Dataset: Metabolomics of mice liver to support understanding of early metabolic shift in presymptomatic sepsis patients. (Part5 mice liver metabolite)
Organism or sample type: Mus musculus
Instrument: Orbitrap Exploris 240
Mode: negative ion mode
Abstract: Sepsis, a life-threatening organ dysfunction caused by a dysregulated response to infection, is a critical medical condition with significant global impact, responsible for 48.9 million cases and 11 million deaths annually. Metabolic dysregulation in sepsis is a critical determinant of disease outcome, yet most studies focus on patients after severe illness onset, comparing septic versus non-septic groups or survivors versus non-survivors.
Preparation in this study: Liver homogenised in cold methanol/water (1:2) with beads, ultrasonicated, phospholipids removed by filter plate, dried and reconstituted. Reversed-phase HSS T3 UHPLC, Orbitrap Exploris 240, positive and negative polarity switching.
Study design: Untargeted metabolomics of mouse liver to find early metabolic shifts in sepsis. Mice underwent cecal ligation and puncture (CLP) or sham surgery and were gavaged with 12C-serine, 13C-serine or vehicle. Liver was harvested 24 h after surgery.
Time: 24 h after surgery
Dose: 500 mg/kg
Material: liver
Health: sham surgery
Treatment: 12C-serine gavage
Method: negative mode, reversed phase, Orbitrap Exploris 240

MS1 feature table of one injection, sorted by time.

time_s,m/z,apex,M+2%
242,425.224,6.1e4,-
242,343.031,5.9e4,-
242,231.054,5.8e4,-
242,448.212,5.5e4,-
242,432.011,5.3e4,-
242,267.012,5.3e4,-
242,197.890,4.8e4,-
242,403.008,4.8e4,-
242,370.195,4.3e4,-
242,302.063,4.3e4,-
242,278.049,4.0e4,-
242,548.939,4.0e4,-
242,320.864,3.9e4,-
242,493.211,3.8e4,-
242,284.066,1.4e5,-
243,274.037,4.9e4,-
243,117.936,4.1e4,-
245,283.856,5.5e4,-
246,141.913,6.1e4,-
247,123.902,1.8e5,-
247,252.916,8.5e4,-
247,210.879,5.4e4,-
247,171.879,3.9e4,-
248,223.902,1.6e5,-
248,100.934,1.4e5,-
248,303.913,1.3e5,-
248,248.904,1.2e5,-
248,220.909,7.3e4,-
248,242.887,6.9e4,-
248,122.894,6.1e4,-
248,159.894,5.5e4,-
249,116.929,2.3e5,-
250,348.859,2.1e5,-
250,101.941,2.0e5,-
250,143.935,1.9e5,-
250,233.931,1.7e5,-
250,133.907,1.2e5,-
250,158.908,9.6e4,-
250,213.918,9.3e4,-
250,146.931,5.9e4,-
250,106.944,4.0e4,-
250,305.870,3.9e4,-
250,389.003,1.6e5,-
250,596.882,1.5e5,-
250,266.978,1.3e5,-
250,254.952,1.2e5,-
250,332.969,8.7e4,-
250,103.920,7.9e4,-
250,287.987,7.8e4,-
250,166.051,7.7e4,-
250,256.948,6.5e4,-
250,292.000,6.4e4,-
250,299.007,6.0e4,-
250,292.926,5.2e4,-
250,290.929,5.2e4,-
250,203.889,5.1e4,-
250,523.032,5.1e4,-
250,423.948,3.7e4,-
251,433.948,2.4e5,-
251,428.086,2.4e5,-
251,321.015,2.0e5,-
251,284.025,2.0e5,-
251,350.070,1.8e5,35
251,220.991,1.7e5,-
251,445.188,1.4e5,-
251,358.103,1.3e5,-
251,273.015,1.1e5,-
251,681.970,6.9e4,-
251,222.988,5.7e4,-
251,306.080,5.5e4,-
251,87.925,5.1e4,-
251,373.076,5.0e4,-
251,89.941,4.9e4,-
251,317.021,4.5e4,-
251,370.162,4.4e4,-
251,246.056,4.0e4,-
251,507.037,3.8e4,-
251,538.876,3.7e4,-
251,219.983,3.7e4,-
251,130.087,3.7e4,-
252,265.989,2.8e5,31
252,491.194,2.5e5,-
252,421.948,8.4e4,-
252,392.945,7.8e4,23
252,255.960,7.6e4,-
252,559.181,7.3e4,-
252,404.109,5.7e4,-
252,403.087,5.5e4,-
252,377.089,5.5e4,-
252,387.943,5.1e4,-
252,333.976,5.0e4,-
252,232.028,4.8e4,-
252,464.063,4.7e4,-
252,288.995,4.5e4,-
252,257.957,4.5e4,-
252,377.151,4.4e4,-
252,248.023,4.0e4,-
252,229.025,3.9e4,-
252,293.008,3.7e4,-
252,126.881,1.8e5,-
252,128.878,1.1e5,-
252,349.868,9.8e4,-
252,219.081,9.8e4,-
252,317.998,7.0e4,-
253,136.910,1.8e5,-
253,170.871,1.6e5,-
253,172.868,1.1e5,-
253,307.969,9.1e4,-
253,193.877,5.7e4,-
253,153.900,5.7e4,-
253,160.893,5.5e4,-
253,343.946,5.1e4,-
253,92.920,4.0e4,-
254,187.861,8.7e4,-
254,162.893,8.4e4,-
254,326.830,7.4e4,-
254,235.076,6.0e4,-
254,138.907,5.7e4,-
254,156.895,5.4e4,-
254,163.929,4.6e4,-
254,210.885,3.9e4,-
255,656.715,7.6e4,-
255,275.919,6.5e4,-
255,164.895,3.7e4,-
255,362.042,7.5e4,-
255,352.013,6.0e4,-
255,361.963,5.7e4,-
255,341.984,5.3e4,-
255,283.104,4.8e4,-
255,371.992,4.5e4,-
256,257.914,9.3e4,-
256,234.927,7.2e4,-
257,239.903,1.6e5,-
257,274.973,1.2e5,-
257,234.956,9.0e4,-
257,130.051,8.6e4,-
257,264.945,7.7e4,-
257,279.954,7.6e4,-
257,380.886,7.2e4,-
257,302.943,4.0e4,-
257,325.959,3.9e4,-
257,397.889,3.7e4,-
257,378.098,8.6e4,-
257,231.871,7.2e4,-
258,286.189,2.7e5,-
258,303.913,9.7e4,-
258,117.019,8.4e4,-
259,123.878,6.2e4,-
259,143.884,4.1e4,-
260,163.847,1.3e5,-
260,197.808,5.7e4,-
261,307.856,1.7e5,-
261,326.830,1.2e5,-
261,258.916,4.9e4,-
261,484.789,4.1e4,-
261,275.880,4.0e4,-
261,297.827,3.8e4,-
262,155.874,2.3e5,-
262,229.874,2.0e5,-
262,219.845,1.7e5,-
262,221.842,1.3e5,-
262,161.850,1.2e5,-
262,453.786,6.5e4,-
262,265.890,6.3e4,-
262,257.819,5.4e4,-
262,255.822,5.3e4,-
262,265.851,3.8e4,-
262,293.885,1.1e5,-
262,213.873,7.9e4,-
262,656.715,7.1e4,-
262,283.856,6.7e4,-
262,242.888,5.3e4,-
262,165.844,4.6e4,-
262,253.965,4.4e4,-
262,137.036,4.0e4,-
262,230.843,3.9e4,-
262,167.928,3.8e4,-
262,496.790,3.7e4,-
264,362.042,1.2e5,-
264,352.013,9.5e4,-
264,341.984,9.1e4,-
264,317.044,6.2e4,-
264,343.981,4.9e4,-
264,325.997,2.7e5,-
264,267.099,1.5e5,-
264,315.968,1.2e5,-
264,483.928,1.0e5,-
264,305.939,9.5e4,-
264,370.994,8.7e4,-
264,425.922,7.8e4,-
264,187.109,7.3e4,-
264,314.961,7.2e4,-
264,360.966,5.6e4,-
264,392.977,4.5e4,-
264,367.000,4.1e4,-
264,396.919,3.8e4,-
266,336.168,1.0e5,-
266,350.937,6.6e4,-
266,181.037,4.6e4,-
267,180.900,2.0e5,-
267,126.881,1.9e5,-
267,205.065,1.8e5,-
267,170.871,1.8e5,-
267,136.910,1.8e5,-
267,136.863,1.2e5,-
267,172.868,1.2e5,-
267,187.861,1.0e5,-
267,183.848,1.0e5,-
267,182.897,7.3e4,-
267,248.887,6.9e4,-
267,193.877,6.3e4,-
267,187.873,6.0e4,-
267,129.867,5.7e4,-
267,231.099,5.6e4,-
267,293.885,5.5e4,-
267,149.887,5.2e4,-
267,240.855,4.9e4,-
267,212.882,3.9e4,-
267,92.920,3.8e4,-
268,219.081,2.4e5,-
268,207.837,1.9e5,-
268,205.840,1.9e5,-
268,157.872,1.4e5,-
268,221.842,1.1e5,-
268,163.847,7.9e4,-
268,238.858,7.3e4,-
268,161.850,7.3e4,-
268,189.858,7.1e4,-
268,238.875,6.9e4,-
268,364.003,6.5e4,-
268,170.833,6.3e4,-
268,197.890,6.1e4,-
268,209.834,6.0e4,-
268,255.822,5.4e4,-
268,153.900,5.2e4,-
268,257.819,5.2e4,-
268,148.879,5.0e4,-
268,168.836,4.7e4,-
268,353.974,4.6e4,-
268,265.851,4.4e4,-
268,159.869,4.2e4,-
268,267.146,4.1e4,-
268,98.907,3.8e4,-
269,128.878,1.2e5,-
269,283.103,1.1e5,-
269,138.907,6.3e4,-
269,371.119,6.3e4,-
269,210.885,4.9e4,-
270,361.091,3.7e4,-
271,633.127,2.5e5,-
271,664.056,2.4e5,-
271,232.931,2.0e5,-
271,343.995,1.4e5,-
271,260.125,1.2e5,-
271,764.989,1.2e5,47
271,188.941,1.2e5,-
271,111.009,1.1e5,-
271,649.093,1.1e5,-
271,229.937,9.0e4,-
271,68.017,8.7e4,-
271,175.942,8.2e4,-
271,185.947,7.7e4,-
271,157.931,7.5e4,-
271,687.046,7.1e4,28
271,711.071,7.0e4,-
271,669.060,6.9e4,-
271,676.054,6.7e4,-
271,143.952,6.6e4,-
271,299.919,6.1e4,-
271,186.934,4.9e4,-
271,189.940,4.2e4,-
271,673.073,4.0e4,-
271,141.936,3.9e4,-
271,103.040,1.7e5,-
271,247.962,1.6e5,-
272,126.881,1.6e5,-
272,237.934,1.4e5,-
272,227.905,1.0e5,-
272,439.107,8.2e4,-
272,229.902,5.9e4,-
272,371.119,5.1e4,-
272,239.931,5.1e4,-
272,468.016,4.5e4,-
273,521.285,7.4e4,-
273,344.031,4.1e4,-
273,211.109,4.0e4,-
273,345.039,3.7e4,-
273,137.899,2.4e5,-
273,197.902,1.7e5,-
273,313.959,1.7e5,-
273,108.020,1.3e5,-
273,248.904,6.1e4,-
273,337.960,5.6e4,-
273,364.981,5.3e4,-
273,396.881,5.3e4,-
273,318.938,4.5e4,-
273,298.957,3.7e4,-
273,414.284,3.7e4,-
274,127.870,2.8e5,-
274,296.956,2.8e5,-
274,248.925,2.0e5,-
274,315.204,1.6e5,-
274,250.922,1.6e5,-
274,286.928,1.5e5,-
274,395.205,1.3e5,-
274,276.899,1.0e5,-
274,278.896,7.2e4,-
274,288.925,3.8e4,-
275,308.125,1.8e5,-
275,295.094,1.7e5,-
276,407.052,2.7e5,-
276,281.114,1.6e5,-
276,302.045,1.6e5,-
276,383.990,1.5e5,-
276,111.020,1.5e5,-
276,331.036,1.1e5,-
276,110.025,8.4e4,-
276,410.974,8.1e4,-
276,311.050,7.9e4,-
276,153.031,7.6e4,-
276,437.967,6.9e4,-
276,187.109,6.7e4,-
276,244.060,6.3e4,-
276,110.976,5.7e4,-
276,442.912,5.5e4,-
276,356.000,4.9e4,-
276,340.992,4.4e4,-
276,229.039,4.2e4,-
276,426.911,3.9e4,-
277,488.917,1.9e5,35
277,162.982,1.9e5,-
277,390.933,1.6e5,-
277,371.921,1.6e5,-
277,332.958,1.4e5,-
277,136.863,1.4e5,-
277,385.989,1.1e5,-
277,407.898,1.0e5,-
277,365.932,9.5e4,-
277,400.962,7.7e4,-
277,375.960,7.1e4,-
277,445.944,7.0e4,-
277,344.987,6.1e4,-
277,427.938,5.8e4,-
277,487.908,5.8e4,-
277,203.082,5.4e4,-
277,152.035,5.3e4,-
277,126.905,4.5e4,-
277,500.919,4.0e4,-
277,219.081,2.8e5,-
277,455.972,6.4e4,-
277,275.089,5.8e4,-
277,392.930,4.6e4,-
278,103.040,1.4e5,-
279,276.102,7.6e4,-
279,279.996,5.8e4,-
280,440.038,7.9e4,-
280,336.168,4.9e4,-
280,226.900,4.7e4,-
281,403.068,1.5e5,-
281,393.040,1.2e5,-
281,358.071,1.1e5,-
281,493.242,9.3e4,-
281,360.071,5.9e4,-
281,210.885,4.8e4,-
282,498.785,3.9e4,-
282,580.274,1.4e5,-
282,134.988,8.5e4,-
282,188.002,6.6e4,-
282,263.071,4.8e4,-
283,258.182,1.4e5,-
283,453.786,5.8e4,-
283,159.869,5.5e4,-
283,275.880,5.5e4,-
283,304.151,5.5e4,-
283,328.827,5.3e4,-
283,178.880,4.3e4,-
284,336.859,2.8e5,-
284,229.874,2.7e5,-
284,157.872,2.3e5,-
284,231.871,8.8e4,-
284,257.914,8.0e4,-
284,201.088,6.4e4,-
284,482.790,5.4e4,-
284,316.801,4.4e4,-
284,185.884,3.7e4,-
284,136.910,2.5e5,-
284,170.871,2.4e5,-
284,128.878,1.7e5,-
284,172.868,1.6e5,-
284,326.830,1.4e5,-
284,189.858,1.2e5,-
284,193.877,8.6e4,-
284,197.890,8.5e4,-
284,141.868,4.8e4,-
285,356.000,2.6e5,-
285,366.029,2.3e5,-
285,376.057,2.2e5,-
285,357.997,1.7e5,-
285,187.109,1.4e5,-
285,249.091,1.4e5,-
